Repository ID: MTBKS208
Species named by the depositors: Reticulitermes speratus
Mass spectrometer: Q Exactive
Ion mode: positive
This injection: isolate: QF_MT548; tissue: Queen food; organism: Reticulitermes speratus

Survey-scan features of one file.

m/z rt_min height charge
414.8059 20.84 2.4e4 -
357.2359 20.84 2.4e4 -
408.3087 20.87 6.0e4 -
386.3264 20.87 4.9e4 -
304.1786 20.87 4.4e4 -
271.2267 20.87 3.7e4 -
226.1801 20.91 4.6e4 -
349.9973 20.91 2.3e4 -
304.2926 20.94 4.2e4 -
328.3209 20.94 2.8e4 -
283.9360 20.96 2.4e4 -
304.2873 20.99 2.7e4 -
357.9272 20.99 2.5e4 -
441.8885 20.99 2.4e4 -
379.2491 21.05 2.5e4 -
305.2690 21.05 2.5e4 -
296.2949 21.05 2.4e4 -
304.3111 21.07 5.8e4 1
582.4369 21.07 4.6e4 -
341.3415 21.07 4.3e4 -
603.3665 21.07 4.2e4 -
626.4624 21.09 4.9e4 -
354.4096 21.12 4.8e4 -
334.3103 21.15 1.3e5 1
304.1914 21.15 8.1e4 -
349.9472 21.15 2.4e4 -
287.1704 21.15 2.3e4 -
354.3363 21.18 2.6e4 -
310.3104 21.18 2.3e4 -
457.2868 21.21 4.0e4 -
304.3018 21.29 7.0e4 -
628.1953 21.35 1.3e5 1
304.1983 21.40 3.8e4 -
347.9461 21.43 1.4e5 -
287.8885 21.43 9.9e4 -
404.8168 21.43 6.6e4 -
371.8503 21.43 5.4e4 -
271.9164 21.43 5.2e4 -
358.9956 21.43 4.8e4 -
326.9202 21.43 3.9e4 -
